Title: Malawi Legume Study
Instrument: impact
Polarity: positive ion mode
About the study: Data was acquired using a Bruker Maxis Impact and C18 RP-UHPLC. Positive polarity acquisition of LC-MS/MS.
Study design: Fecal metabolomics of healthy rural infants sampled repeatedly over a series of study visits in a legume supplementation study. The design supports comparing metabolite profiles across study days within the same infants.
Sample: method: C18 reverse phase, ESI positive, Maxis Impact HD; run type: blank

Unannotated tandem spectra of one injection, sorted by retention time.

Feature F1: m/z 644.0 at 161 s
+++ (above 50% of base peak): [644.0]
++ (15-50%): [641.0]
+ (below 15%): [134.5 275.0 323.2 330.0 507.0 518.0 562.0 582.0 602.0 603.0 641.5 643.9]

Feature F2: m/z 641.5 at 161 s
+++ (above 50% of base peak): [602.0 641.5]
++ (15-50%): [259.0 274.9 317.5 337.1 359.3 401.2 460.0 518.0 525.1 562.0 606.8 618.0]

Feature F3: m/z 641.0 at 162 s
+++ (above 50% of base peak): [641.0]
++ (15-50%): [602.0]
+ (below 15%): [220.0 307.4 394.0 456.0 460.0 476.0 518.0 559.9 562.0 582.0 603.0 622.0]

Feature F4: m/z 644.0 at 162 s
+++ (above 50% of base peak): [644.0]
++ (15-50%): [641.0]
+ (below 15%): [249.0 327.5 337.1 456.0 457.0 478.0 562.0 602.0 618.0 638.0 641.5 643.9]

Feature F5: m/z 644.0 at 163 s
+++ (above 50% of base peak): [644.0]
++ (15-50%): [641.0]
+ (below 15%): [249.0 347.5 456.0 518.0 582.0 602.0 603.0 618.0 622.0 641.5 642.0 643.9]

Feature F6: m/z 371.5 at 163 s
+++ (above 50% of base peak): [347.5 348.5 357.5]
++ (15-50%): [247.9 297.5 307.5 317.5 337.5 338.5 358.0 359.5]
+ (below 15%): [316.5 329.5 350.0]

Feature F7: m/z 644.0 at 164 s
+++ (above 50% of base peak): [644.0]
++ (15-50%): [602.0 641.0]
+ (below 15%): [297.1 297.5 330.0 347.5 542.0 567.3 596.0 603.0 640.9 641.5 644.2]

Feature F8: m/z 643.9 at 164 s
+++ (above 50% of base peak): [644.0]
++ (15-50%): [602.0 641.0]
+ (below 15%): [308.5 317.5 540.0 565.0 582.0 597.9 603.0 640.8 641.5 643.8 643.9]

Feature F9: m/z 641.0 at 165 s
+++ (above 50% of base peak): [602.0 641.0]
++ (15-50%): [518.0 542.0 562.0 582.0 583.0 603.0 634.6]
+ (below 15%): [311.0 332.9 354.0 374.0 540.0]

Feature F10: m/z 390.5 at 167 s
+++ (above 50% of base peak): [348.5 357.5]
++ (15-50%): [297.5 317.5 327.5 337.5 349.0 366.5]
+ (below 15%): [99.1 159.0 196.0 276.5 330.8 357.4]

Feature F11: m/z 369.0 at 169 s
+++ (above 50% of base peak): [347.5 348.5]
++ (15-50%): [296.9 297.5 328.5 337.5 338.5 357.5]
+ (below 15%): [228.9 276.4 307.5 311.9 332.0 347.5]

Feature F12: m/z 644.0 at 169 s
+++ (above 50% of base peak): [644.0]
++ (15-50%): [602.0 641.0]
+ (below 15%): [194.9 246.0 308.0 329.4 490.5 582.0 603.0 641.2 641.5 642.0 643.9]

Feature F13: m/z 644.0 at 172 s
+++ (above 50% of base peak): [644.0]
++ (15-50%): [602.0 641.0]
+ (below 15%): [299.5 432.1 454.0 478.0 582.0 603.0 640.3 641.3 641.5 642.0 643.9]

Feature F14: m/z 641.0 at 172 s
+++ (above 50% of base peak): [602.0 641.0]
++ (15-50%): [603.0 622.0 638.0 640.9]
+ (below 15%): [267.4 326.5 327.5 357.5 476.0 500.0 522.0 582.0]

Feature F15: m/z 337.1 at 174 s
+++ (above 50% of base peak): [337.1]
++ (15-50%): [337.2]
+ (below 15%): [127.0 158.1 160.1 168.8 177.0 213.1 283.5 285.1 289.6 313.2 335.2 337.2]

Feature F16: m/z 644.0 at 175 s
+++ (above 50% of base peak): [644.0]
++ (15-50%): [602.0 641.0]
+ (below 15%): [247.9 252.9 314.9 541.9 582.0 603.0 604.0 618.0 622.0 641.5 643.9]

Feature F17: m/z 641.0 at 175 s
+++ (above 50% of base peak): [602.0 641.0]
++ (15-50%): [247.9 603.0 622.0]
+ (below 15%): [287.9 323.9 328.5 394.0 456.0 520.0 538.0 562.0 618.0]

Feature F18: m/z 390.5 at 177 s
+++ (above 50% of base peak): [348.5]
++ (15-50%): [347.5 357.5]
+ (below 15%): [276.5 288.5 297.5 306.5 307.5 317.5 338.5 339.5 348.5 349.0 370.7]

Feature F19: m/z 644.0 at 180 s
+++ (above 50% of base peak): [644.0]
++ (15-50%): [641.0]
+ (below 15%): [227.8 229.0 254.9 330.0 396.0 520.0 582.0 602.0 641.2 641.5 641.5 644.1]

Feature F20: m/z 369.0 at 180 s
+++ (above 50% of base peak): [348.5 357.5]
++ (15-50%): [245.9 297.5 307.5 309.0 316.5 326.5 337.5 338.5 339.0 347.5 348.0 349.0]

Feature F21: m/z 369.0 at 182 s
+++ (above 50% of base peak): [338.5 347.5 348.5 357.5]
++ (15-50%): [297.5 307.5 337.5 348.0 349.0 369.3]
+ (below 15%): [167.3 331.9 338.7 356.0]

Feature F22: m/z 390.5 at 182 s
+++ (above 50% of base peak): [348.5 357.5]
++ (15-50%): [121.0 297.5 338.5 347.5]
+ (below 15%): [149.0 288.5 307.5 316.5 337.5 343.2 349.2 360.0]

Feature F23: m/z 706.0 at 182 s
+++ (above 50% of base peak): [644.0]
++ (15-50%): [622.0 645.0 706.0]
+ (below 15%): [77.2 131.0 323.0 397.5 540.0 602.0 602.0 603.0 631.4 646.0]

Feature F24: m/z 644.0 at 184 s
+++ (above 50% of base peak): [644.0]
++ (15-50%): [641.0]
+ (below 15%): [311.9 496.0 518.0 562.0 577.9 582.0 583.0 602.0 602.0 603.0 641.5 643.9]

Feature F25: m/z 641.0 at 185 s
+++ (above 50% of base peak): [602.0 641.0]
+ (below 15%): [267.9 302.1 318.5 350.5 388.4 430.9 454.0 461.0 518.0 603.0 628.5 633.4]

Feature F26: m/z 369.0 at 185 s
+++ (above 50% of base peak): [338.5 348.5 357.5]
++ (15-50%): [255.5 297.5 307.5 316.5 337.5 347.5 348.4 349.0]
+ (below 15%): [143.1 331.9 347.0]

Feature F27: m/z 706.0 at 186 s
+++ (above 50% of base peak): [644.0]
++ (15-50%): [622.0 645.0 706.0]
+ (below 15%): [84.1 84.9 247.1 294.0 349.0 404.5 415.0 562.0 602.0 646.0]

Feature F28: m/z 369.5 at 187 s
+++ (above 50% of base peak): [348.5 357.5]
++ (15-50%): [297.5 306.5 307.5 327.5 338.5 347.5]
+ (below 15%): [246.9 247.9 276.5 328.5 339.0 348.0]

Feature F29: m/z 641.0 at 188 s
+++ (above 50% of base peak): [602.0 641.0]
++ (15-50%): [266.0 392.0 559.8 600.8 603.0]
+ (below 15%): [250.0 328.5 429.8 443.2 485.8 562.0 570.0]

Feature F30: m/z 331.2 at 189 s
+++ (above 50% of base peak): [331.2]
+ (below 15%): [85.0 87.0 141.1 149.1 151.1 161.0 211.0 214.0 224.9 267.0 281.7 299.0 331.2]

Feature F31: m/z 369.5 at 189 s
+++ (above 50% of base peak): [347.5 348.5 357.5]
++ (15-50%): [229.9 276.5 288.5 297.5 317.5 328.5 337.5 338.5 349.0]
+ (below 15%): [247.9 360.0]

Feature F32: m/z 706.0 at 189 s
+++ (above 50% of base peak): [644.0]
++ (15-50%): [622.0 645.0 706.0 706.0]
+ (below 15%): [333.2 350.1 375.1 418.0 429.0 582.0 597.6 602.0 643.9]

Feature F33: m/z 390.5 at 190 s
+++ (above 50% of base peak): [348.5 357.5]
++ (15-50%): [173.0 289.5 307.5 318.5 347.5 358.0 359.5 360.0]
+ (below 15%): [123.1 246.9 276.5 288.5]

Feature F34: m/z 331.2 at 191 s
+++ (above 50% of base peak): [331.2]
+ (below 15%): [149.0 149.1 154.9 174.0 195.0 209.0 217.1 221.9 245.1 247.1 252.2 321.4 329.2]

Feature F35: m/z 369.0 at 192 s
+++ (above 50% of base peak): [348.5 357.5]
++ (15-50%): [297.5 307.5 328.5 337.5 338.5 347.5 360.0]
+ (below 15%): [100.6 243.9 296.5 313.9 349.0]

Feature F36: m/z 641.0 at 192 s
+++ (above 50% of base peak): [602.0 641.0]
++ (15-50%): [542.0]
+ (below 15%): [249.0 254.9 267.6 327.5 374.0 432.0 502.0 562.0 562.0 582.0 603.0]

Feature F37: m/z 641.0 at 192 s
+++ (above 50% of base peak): [602.0 641.0]
+ (below 15%): [144.0 257.0 311.7 345.9 372.0 401.2 416.0 449.8 540.0 578.9 617.7 622.0]

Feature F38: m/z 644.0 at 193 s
+++ (above 50% of base peak): [644.0]
++ (15-50%): [602.0 641.0]
+ (below 15%): [305.0 309.9 316.9 425.5 456.0 582.0 603.0 614.0 622.0 641.5 643.9]

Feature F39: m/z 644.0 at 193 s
+++ (above 50% of base peak): [644.0]
++ (15-50%): [641.0]
+ (below 15%): [318.0 368.9 385.9 476.0 518.0 602.0 603.0 622.0 641.2 641.5 642.0 644.3]

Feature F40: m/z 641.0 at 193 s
+++ (above 50% of base peak): [602.0 641.0]
++ (15-50%): [582.0 603.0 640.9]
+ (below 15%): [126.0 142.0 290.9 317.5 456.0 518.0 540.0 618.9 638.0]

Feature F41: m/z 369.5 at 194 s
+++ (above 50% of base peak): [338.5 347.5 348.5 357.5]
++ (15-50%): [247.9 297.5 307.5 328.5 360.0]
+ (below 15%): [276.5 298.0 337.5 349.0 369.5]

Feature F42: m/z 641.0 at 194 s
+++ (above 50% of base peak): [602.0 641.0]
++ (15-50%): [603.0]
+ (below 15%): [127.3 244.9 316.5 327.5 422.1 456.0 477.0 492.0 601.6 627.0 641.2]

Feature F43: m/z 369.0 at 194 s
+++ (above 50% of base peak): [338.5 347.5 348.5 357.5]
++ (15-50%): [247.9 276.5 288.5 297.5 306.5 317.5 318.5 328.5 337.5]
+ (below 15%): [348.0]

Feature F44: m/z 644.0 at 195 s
+++ (above 50% of base peak): [644.0]
++ (15-50%): [641.0]
+ (below 15%): [245.9 270.9 297.5 341.0 347.0 495.2 558.6 562.0 602.0 603.0 638.5 641.5]

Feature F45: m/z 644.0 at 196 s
+++ (above 50% of base peak): [644.0]
++ (15-50%): [641.0]
+ (below 15%): [276.5 307.5 374.0 375.0 540.0 582.0 602.0 603.0 641.3 641.5 642.0 643.9]

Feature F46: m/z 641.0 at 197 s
+++ (above 50% of base peak): [602.0 641.0]
++ (15-50%): [254.9 326.5 603.0]
+ (below 15%): [247.9 296.5 328.0 330.2 456.0 518.0 537.0 542.0 587.0]

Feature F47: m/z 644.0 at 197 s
+++ (above 50% of base peak): [644.0]
++ (15-50%): [602.0 641.0]
+ (below 15%): [246.9 267.9 287.9 327.5 357.5 543.0 582.0 593.4 640.9 641.5 641.6]

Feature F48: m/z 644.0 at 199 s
+++ (above 50% of base peak): [644.0]
++ (15-50%): [641.0]
+ (below 15%): [92.7 296.5 329.0 330.0 454.6 456.0 602.0 603.0 622.0 622.1 641.5 641.7]

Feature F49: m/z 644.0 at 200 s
+++ (above 50% of base peak): [644.0]
++ (15-50%): [602.0 641.0]
+ (below 15%): [254.9 353.9 456.0 457.0 622.0 638.0 641.2 641.5 642.0 643.9 643.9]

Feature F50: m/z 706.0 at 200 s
+++ (above 50% of base peak): [644.0]
++ (15-50%): [602.0 622.0 645.0 646.0 706.0]
+ (below 15%): [258.9 348.9 491.0 509.2 541.0 623.0 661.9 678.0]

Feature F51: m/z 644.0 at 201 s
+++ (above 50% of base peak): [644.0]
++ (15-50%): [641.0]
+ (below 15%): [297.0 318.5 465.1 500.0 503.0 518.0 602.0 603.0 622.0 641.5 642.0 643.9]

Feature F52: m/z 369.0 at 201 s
+++ (above 50% of base peak): [347.5 348.5 357.5]
++ (15-50%): [297.5 308.5 337.5 338.5 349.0 367.3]
+ (below 15%): [244.9 271.9 285.5 307.5 309.0]

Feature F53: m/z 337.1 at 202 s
+++ (above 50% of base peak): [337.1]
++ (15-50%): [337.2]
+ (below 15%): [167.0 183.0 210.6 219.0 228.9 255.0 265.2 287.9 307.0 315.1 331.2 337.2]

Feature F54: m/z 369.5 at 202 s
+++ (above 50% of base peak): [348.5]
++ (15-50%): [297.5 337.5 338.5 347.5 357.5]
+ (below 15%): [247.9 267.5 307.5 317.5 327.5 339.5 348.0 366.5]

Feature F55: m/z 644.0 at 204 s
+++ (above 50% of base peak): [644.0]
++ (15-50%): [602.0 641.0]
+ (below 15%): [308.5 308.8 355.8 408.4 427.5 515.5 562.0 582.0 601.9 603.0 642.0]

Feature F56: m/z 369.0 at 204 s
+++ (above 50% of base peak): [297.5 348.5 357.5]
++ (15-50%): [243.9 271.9 337.5 338.5 339.5 347.5 358.0]
+ (below 15%): [147.1 316.5 338.5 360.0]

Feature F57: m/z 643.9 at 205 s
+++ (above 50% of base peak): [644.0]
++ (15-50%): [602.0 641.0]
+ (below 15%): [126.0 250.2 294.6 343.0 374.0 542.0 543.5 603.7 622.0 641.5 641.9]

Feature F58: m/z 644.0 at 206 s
+++ (above 50% of base peak): [644.0]
++ (15-50%): [602.0 641.0]
+ (below 15%): [199.1 286.9 562.0 602.0 603.0 603.0 622.0 640.9 641.5 641.8 643.9]

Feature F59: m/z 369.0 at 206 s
+++ (above 50% of base peak): [347.5 348.5 357.5]
++ (15-50%): [247.9 288.5 297.5 316.5 318.0 328.5 337.5 338.5 339.0]
+ (below 15%): [349.0 369.3]

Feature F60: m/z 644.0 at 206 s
+++ (above 50% of base peak): [644.0]
++ (15-50%): [641.0]
+ (below 15%): [323.9 339.5 416.5 580.3 582.0 602.0 610.0 622.0 641.2 641.4 641.5 642.0]
